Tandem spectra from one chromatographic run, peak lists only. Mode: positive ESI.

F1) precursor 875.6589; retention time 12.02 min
1) 303.173(11)
2) 314.188(13)
3) 314.215(20)
4) 402.926(13)
5) 507.020(13)
6) 597.000(12)
7) 761.502(11)
8) 763.553(13)
9) 791.523(18)
10) 872.168(21)
11) 873.080(23)
12) 873.164(14)
13) 873.656(19)
14) 875.658(100)

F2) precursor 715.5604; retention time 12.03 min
1) 158.964(15)
2) 225.034(17)
3) 226.977(19)
4) 309.069(14)
5) 319.214(18)
6) 377.315(13)
7) 388.186(17)
8) 433.307(100)
9) 568.988(17)
10) 577.450(14)
11) 581.053(18)
12) 711.817(16)
13) 713.470(16)
14) 715.566(81)

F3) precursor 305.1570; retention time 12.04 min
1) 176.008(14)
2) 191.857(9)
3) 305.158(100)

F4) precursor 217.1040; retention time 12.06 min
1) 133.070(8)
2) 133.937(9)
3) 158.098(10)
4) 159.089(5)
5) 161.113(7)
6) 183.083(6)
7) 217.104(100)

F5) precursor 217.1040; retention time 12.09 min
1) 133.073(8)
2) 149.082(10)
3) 160.197(5)
4) 161.116(8)
5) 176.075(14)
6) 176.118(8)
7) 189.133(11)
8) 217.103(100)

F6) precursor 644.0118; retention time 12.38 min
1) 117.962(26)
2) 128.035(19)
3) 158.978(17)
4) 177.173(26)
5) 177.963(17)
6) 180.915(22)
7) 206.124(17)
8) 362.843(17)
9) 397.956(16)
10) 413.714(15)
11) 431.879(17)
12) 529.690(17)
13) 603.782(21)
14) 644.016(100)

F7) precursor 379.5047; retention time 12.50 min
1) 115.959(100)
2) 133.974(23)
3) 146.120(18)
4) 151.986(14)
5) 188.922(20)
6) 197.868(17)
7) 229.924(15)
8) 247.933(32)
9) 266.918(14)
10) 269.903(16)
11) 271.930(14)
12) 287.846(15)
13) 340.879(14)
14) 373.962(16)

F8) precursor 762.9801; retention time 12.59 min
1) 482.001(14)
2) 538.006(20)
3) 540.001(46)
4) 602.023(27)
5) 622.036(13)
6) 677.966(100)
7) 678.970(42)
8) 695.975(51)
9) 705.977(17)
10) 719.960(15)
11) 721.948(75)
12) 722.961(14)
13) 723.940(13)
14) 739.979(22)

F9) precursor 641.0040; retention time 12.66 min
1) 156.887(19)
2) 306.805(19)
3) 310.981(26)
4) 395.876(27)
5) 404.972(26)
6) 430.796(30)
7) 486.732(19)
8) 516.743(24)
9) 532.511(26)
10) 540.917(21)
11) 554.177(23)
12) 602.017(100)
13) 618.576(22)
14) 622.017(53)

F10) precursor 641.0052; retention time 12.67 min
1) 200.868(24)
2) 266.913(21)
3) 267.911(22)
4) 353.957(27)
5) 415.907(21)
6) 447.701(25)
7) 456.723(22)
8) 465.233(27)
9) 515.712(29)
10) 578.299(21)
11) 581.977(21)
12) 585.343(23)
13) 602.023(100)
14) 603.033(26)

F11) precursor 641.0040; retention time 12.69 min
1) 281.939(18)
2) 282.894(11)
3) 303.065(11)
4) 343.844(10)
5) 365.825(11)
6) 424.809(10)
7) 440.778(15)
8) 477.974(10)
9) 480.759(10)
10) 511.746(10)
11) 540.016(16)
12) 559.030(11)
13) 602.021(100)
14) 606.392(10)

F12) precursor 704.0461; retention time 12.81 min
1) 177.985(9)
2) 323.882(5)
3) 354.284(8)
4) 357.210(9)
5) 376.853(6)
6) 447.753(6)
7) 475.771(6)
8) 540.025(9)
9) 584.765(6)
10) 602.013(5)
11) 622.021(17)
12) 644.015(100)
13) 645.015(10)
14) 660.996(6)

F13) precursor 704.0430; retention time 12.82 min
1) 157.977(11)
2) 239.187(14)
3) 244.876(20)
4) 263.876(9)
5) 295.913(14)
6) 300.900(13)
7) 468.728(17)
8) 564.850(12)
9) 581.992(10)
10) 622.024(26)
11) 641.500(16)
12) 644.001(100)
13) 645.036(12)
14) 692.977(11)

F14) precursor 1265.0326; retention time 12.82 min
1) 178.975(6)
2) 326.824(7)
3) 366.921(7)
4) 439.680(9)
5) 531.700(7)
6) 596.588(7)
7) 622.023(17)
8) 623.032(17)
9) 644.009(100)
10) 645.016(23)
11) 763.992(6)
12) 771.976(7)
13) 815.882(6)
14) 848.802(7)

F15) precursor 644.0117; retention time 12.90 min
1) 204.976(14)
2) 255.881(13)
3) 297.992(11)
4) 393.978(10)
5) 436.921(12)
6) 455.967(11)
7) 518.999(10)
8) 540.639(10)
9) 567.837(11)
10) 600.565(11)
11) 602.009(57)
12) 613.026(14)
13) 622.031(20)
14) 644.011(100)

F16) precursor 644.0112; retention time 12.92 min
1) 248.916(13)
2) 264.912(15)
3) 269.999(13)
4) 270.992(13)
5) 333.952(13)
6) 469.093(13)
7) 490.738(13)
8) 538.003(19)
9) 540.024(14)
10) 562.010(14)
11) 601.719(12)
12) 602.032(34)
13) 603.014(20)
14) 644.012(100)

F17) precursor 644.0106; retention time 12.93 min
1) 203.010(10)
2) 248.917(10)
3) 292.868(11)
4) 415.971(13)
5) 429.800(9)
6) 460.019(10)
7) 518.008(11)
8) 582.021(11)
9) 602.023(52)
10) 603.029(9)
11) 631.033(9)
12) 639.972(14)
13) 640.993(12)
14) 644.009(100)

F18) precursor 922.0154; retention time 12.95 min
1) 301.913(15)
2) 357.091(17)
3) 502.827(18)
4) 534.641(14)
5) 594.026(14)
6) 608.614(23)
7) 622.039(23)
8) 644.282(17)
9) 661.809(14)
10) 697.941(20)
11) 711.987(14)
12) 712.915(17)
13) 731.964(18)
14) 922.007(100)

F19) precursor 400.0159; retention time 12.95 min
1) 100.939(6)
2) 113.962(10)
3) 115.959(100)
4) 131.977(10)
5) 133.967(31)
6) 178.904(6)
7) 204.975(10)
8) 229.919(7)
9) 243.939(6)
10) 271.926(7)
11) 289.962(6)
12) 298.970(7)
13) 314.948(6)
14) 331.952(7)

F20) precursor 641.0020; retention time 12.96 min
1) 310.154(7)
2) 313.811(8)
3) 328.991(7)
4) 437.501(15)
5) 442.402(7)
6) 446.074(8)
7) 493.932(9)
8) 518.011(14)
9) 539.990(14)
10) 541.616(7)
11) 602.024(100)
12) 603.021(18)
13) 622.012(8)
14) 640.996(7)

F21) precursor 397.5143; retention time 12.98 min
1) 115.958(100)
2) 131.975(24)
3) 133.965(24)
4) 151.977(10)
5) 286.971(11)
6) 297.977(17)
7) 298.958(14)
8) 307.967(17)
9) 308.977(22)
10) 325.994(15)
11) 326.986(18)
12) 328.980(15)
13) 337.975(10)
14) 358.006(14)

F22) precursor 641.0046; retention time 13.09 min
1) 310.978(15)
2) 311.951(16)
3) 518.029(15)
4) 519.009(14)
5) 524.751(17)
6) 541.944(12)
7) 542.007(17)
8) 562.025(15)
9) 602.022(100)
10) 602.068(51)
11) 602.116(37)
12) 622.789(15)
13) 637.987(14)
14) 641.008(29)

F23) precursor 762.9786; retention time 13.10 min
1) 394.959(11)
2) 539.949(11)
3) 602.023(52)
4) 675.943(14)
5) 677.965(100)
6) 678.955(18)
7) 695.978(48)
8) 696.985(13)
9) 705.984(11)
10) 719.905(13)
11) 721.956(62)
12) 722.955(24)
13) 737.980(11)
14) 739.966(37)

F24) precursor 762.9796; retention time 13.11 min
1) 352.013(13)
2) 393.968(17)
3) 435.999(12)
4) 478.009(15)
5) 540.020(21)
6) 602.025(50)
7) 657.940(13)
8) 677.961(100)
9) 678.961(41)
10) 695.987(32)
11) 696.976(21)
12) 721.883(17)
13) 721.946(80)
14) 739.961(20)

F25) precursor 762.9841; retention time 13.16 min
1) 282.897(14)
2) 538.012(13)
3) 540.006(33)
4) 602.021(28)
5) 622.041(22)
6) 677.975(100)
7) 678.969(15)
8) 695.978(40)
9) 696.968(14)
10) 705.973(15)
11) 721.952(51)
12) 739.937(19)
13) 739.962(20)
14) 740.954(16)

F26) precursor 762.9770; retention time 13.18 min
1) 393.960(15)
2) 424.901(14)
3) 538.024(19)
4) 540.011(17)
5) 602.020(44)
6) 622.029(33)
7) 677.964(85)
8) 678.030(19)
9) 678.968(23)
10) 695.965(32)
11) 705.985(14)
12) 719.966(14)
13) 721.957(100)
14) 722.955(32)

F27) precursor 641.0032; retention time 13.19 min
1) 300.974(14)
2) 319.993(16)
3) 396.015(12)
4) 477.989(8)
5) 515.601(10)
6) 537.671(9)
7) 540.018(10)
8) 552.779(9)
9) 558.021(9)
10) 562.997(8)
11) 582.041(25)
12) 601.944(7)
13) 602.027(100)
14) 623.014(9)

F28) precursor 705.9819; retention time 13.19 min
1) 212.914(8)
2) 263.860(9)
3) 540.002(11)
4) 562.001(14)
5) 582.023(24)
6) 602.018(28)
7) 604.062(11)
8) 620.971(8)
9) 622.042(16)
10) 623.361(11)
11) 643.941(13)
12) 644.008(100)
13) 671.003(8)
14) 705.980(43)

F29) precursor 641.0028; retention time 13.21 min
1) 131.956(23)
2) 136.961(25)
3) 296.940(19)
4) 378.779(21)
5) 434.857(17)
6) 435.985(16)
7) 439.976(17)
8) 476.040(24)
9) 499.974(16)
10) 562.059(17)
11) 582.030(24)
12) 602.020(100)
13) 603.030(28)
14) 640.994(85)

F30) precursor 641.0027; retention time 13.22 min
1) 123.990(10)
2) 279.986(11)
3) 307.992(7)
4) 344.030(5)
5) 393.977(7)
6) 432.796(7)
7) 523.667(6)
8) 556.773(7)
9) 576.991(6)
10) 582.006(10)
11) 602.024(100)
12) 603.037(8)
13) 623.018(7)
14) 641.000(22)

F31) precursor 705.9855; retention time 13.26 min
1) 191.058(18)
2) 248.870(16)
3) 342.237(12)
4) 458.956(11)
5) 474.101(12)
6) 582.014(18)
7) 583.068(11)
8) 601.920(15)
9) 602.018(56)
10) 622.031(26)
11) 644.008(100)
12) 645.014(11)
13) 680.043(11)
14) 685.976(14)

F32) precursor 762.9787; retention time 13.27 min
1) 301.779(10)
2) 540.005(10)
3) 550.805(8)
4) 551.925(9)
5) 602.024(29)
6) 622.038(11)
7) 676.234(10)
8) 677.960(100)
9) 678.968(10)
10) 695.985(15)
11) 702.926(9)
12) 721.956(38)
13) 723.951(8)
14) 739.959(23)

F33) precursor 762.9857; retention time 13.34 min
1) 341.798(8)
2) 354.944(10)
3) 512.588(10)
4) 540.010(11)
5) 602.026(23)
6) 622.022(23)
7) 677.961(100)
8) 678.979(16)
9) 695.987(30)
10) 719.967(9)
11) 721.681(10)
12) 721.960(67)
13) 722.961(13)
14) 739.964(26)

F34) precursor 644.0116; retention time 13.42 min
1) 227.920(10)
2) 248.984(11)
3) 301.204(13)
4) 311.007(10)
5) 351.965(10)
6) 484.706(13)
7) 538.003(17)
8) 540.009(16)
9) 562.017(10)
10) 602.016(65)
11) 637.976(12)
12) 639.963(10)
13) 639.999(13)
14) 644.013(100)

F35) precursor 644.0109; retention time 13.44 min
1) 186.964(10)
2) 227.930(7)
3) 231.972(6)
4) 241.076(9)
5) 259.002(7)
6) 268.918(6)
7) 410.727(6)
8) 536.728(7)
9) 602.021(28)
10) 604.050(10)
11) 619.956(9)
12) 622.039(8)
13) 631.504(6)
14) 644.009(100)

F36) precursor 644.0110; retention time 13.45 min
1) 318.817(13)
2) 338.890(13)
3) 411.030(10)
4) 455.966(9)
5) 455.997(9)
6) 521.027(10)
7) 540.008(31)
8) 541.003(10)
9) 542.001(11)
10) 582.021(10)
11) 602.026(40)
12) 620.000(11)
13) 622.011(10)
14) 644.012(100)

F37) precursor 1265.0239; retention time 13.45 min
1) 471.046(7)
2) 494.077(6)
3) 538.707(6)
4) 569.609(6)
5) 584.691(6)
6) 608.748(7)
7) 644.014(100)
8) 644.112(6)
9) 644.609(7)
10) 645.012(25)
11) 646.011(6)
12) 658.834(7)
13) 865.662(7)
14) 993.302(11)

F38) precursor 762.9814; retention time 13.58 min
1) 140.073(20)
2) 375.985(18)
3) 484.883(16)
4) 509.896(16)
5) 602.007(21)
6) 622.032(21)
7) 657.956(21)
8) 675.963(24)
9) 677.974(100)
10) 678.977(19)
11) 695.968(48)
12) 705.982(25)
13) 721.958(59)
14) 722.953(20)

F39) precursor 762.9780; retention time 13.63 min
1) 581.054(14)
2) 602.003(19)
3) 602.061(13)
4) 677.962(100)
5) 678.961(35)
6) 695.974(46)
7) 696.969(14)
8) 697.998(13)
9) 705.960(16)
10) 719.955(13)
11) 721.860(15)
12) 721.954(51)
13) 722.941(23)
14) 739.956(21)

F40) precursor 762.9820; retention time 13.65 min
1) 254.935(17)
2) 420.907(13)
3) 547.928(23)
4) 602.028(20)
5) 622.031(21)
6) 677.966(100)
7) 695.906(18)
8) 695.967(41)
9) 696.980(15)
10) 701.930(17)
11) 705.995(17)
12) 721.951(71)
13) 722.973(16)
14) 739.974(45)

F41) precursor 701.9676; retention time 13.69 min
1) 326.903(11)
2) 480.801(12)
3) 533.962(10)
4) 555.967(9)
5) 575.696(11)
6) 585.942(8)
7) 602.033(31)
8) 622.025(10)
9) 639.995(9)
10) 644.011(100)
11) 645.004(12)
12) 657.968(14)
13) 687.058(12)
14) 694.965(11)

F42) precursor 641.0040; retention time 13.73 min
1) 245.044(7)
2) 289.941(8)
3) 455.998(7)
4) 458.879(6)
5) 478.043(6)
6) 479.003(6)
7) 517.997(14)
8) 538.205(8)
9) 540.001(9)
10) 561.990(6)
11) 582.005(10)
12) 602.017(100)
13) 603.021(15)
14) 641.004(22)

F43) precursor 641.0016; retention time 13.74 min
1) 175.965(10)
2) 364.967(15)
3) 414.947(15)
4) 460.744(11)
5) 531.700(10)
6) 541.011(16)
7) 579.146(10)
8) 581.958(9)
9) 582.020(15)
10) 602.027(100)
11) 603.039(19)
12) 604.032(9)
13) 604.195(9)
14) 640.993(10)

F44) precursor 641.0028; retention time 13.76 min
1) 428.713(13)
2) 538.001(14)
3) 540.000(14)
4) 582.016(18)
5) 597.793(16)
6) 602.026(100)
7) 602.141(9)
8) 603.019(30)
9) 612.033(12)
10) 619.971(12)
11) 620.971(9)
12) 622.027(10)
13) 631.016(14)
14) 641.006(17)

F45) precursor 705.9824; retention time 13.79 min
1) 370.872(9)
2) 456.852(11)
3) 533.938(8)
4) 562.015(14)
5) 582.035(13)
6) 593.799(13)
7) 602.022(44)
8) 603.029(16)
9) 641.001(13)
10) 644.022(79)
11) 645.006(8)
12) 646.028(16)
13) 685.997(9)
14) 705.987(100)

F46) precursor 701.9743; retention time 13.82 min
1) 331.973(17)
2) 335.887(7)
3) 582.009(16)
4) 594.747(19)
5) 601.969(10)
6) 602.014(29)
7) 605.026(17)
8) 622.028(22)
9) 639.975(12)
10) 644.013(100)
11) 645.014(31)
12) 648.830(15)
13) 663.445(13)
14) 669.808(11)

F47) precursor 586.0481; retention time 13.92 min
1) 284.032(12)
2) 373.953(9)
3) 393.978(17)
4) 413.976(21)
5) 455.981(5)
6) 476.001(10)
7) 495.994(9)
8) 557.596(5)
9) 558.015(100)
10) 559.023(9)
11) 559.125(7)
12) 586.048(13)

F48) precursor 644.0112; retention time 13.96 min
1) 248.873(11)
2) 351.967(8)
3) 456.006(9)
4) 460.907(8)
5) 481.990(12)
6) 559.019(10)
7) 562.013(9)
8) 582.016(15)
9) 583.132(8)
10) 599.974(14)
11) 602.020(75)
12) 603.022(18)
13) 637.968(18)
14) 644.010(100)

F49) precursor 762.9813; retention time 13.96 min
1) 483.012(13)
2) 540.005(13)
3) 549.929(11)
4) 602.013(14)
5) 602.053(13)
6) 616.001(11)
7) 622.019(24)
8) 677.963(100)
9) 678.994(13)
10) 695.982(20)
11) 705.976(13)
12) 721.943(16)
13) 722.974(20)
14) 739.974(14)

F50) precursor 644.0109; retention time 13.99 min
1) 104.988(10)
2) 270.971(14)
3) 279.971(12)
4) 280.970(10)
5) 309.960(10)
6) 344.085(8)
7) 368.831(7)
8) 499.986(11)
9) 538.014(7)
10) 582.015(22)
11) 602.020(49)
12) 603.025(20)
13) 619.964(7)
14) 644.010(100)

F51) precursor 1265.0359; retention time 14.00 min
1) 455.129(5)
2) 526.747(6)
3) 564.087(5)
4) 580.777(5)
5) 644.011(100)
6) 644.659(5)
7) 644.967(4)
8) 645.024(12)
9) 646.008(11)
10) 872.757(6)

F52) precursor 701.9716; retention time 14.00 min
1) 318.986(18)
2) 414.766(20)
3) 435.982(13)
4) 481.013(15)
5) 561.996(12)
6) 582.015(12)
7) 600.087(11)
8) 602.033(27)
9) 641.014(22)
10) 643.953(13)
11) 644.015(100)
12) 645.057(14)
13) 685.984(28)
14) 686.422(23)

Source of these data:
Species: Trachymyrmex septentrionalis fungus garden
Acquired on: maXis
Preparation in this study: Fungus garden extracted with DCM:MeOH 2:1; UPLC on Kinetex 1.7 um C18 column (50x2.1 mm) with maXis Q-TOF (Bruker) ESI MS/MS.
Study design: Fungus gardens of the ant Trachymyrmex septentrionalis were extracted and profiled by LC-MS/MS for metabolomics. Samples are numbered fungus garden extracts with no explicit treatment groups, alongside methanol blanks and standard mixes.
Sample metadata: material: fungus garden; method: C18 UHPLC, maXis Q-TOF ESI; extract: DCM:MeOH 2:1
Study: 20180213 NSF FGA metadata MassIVE
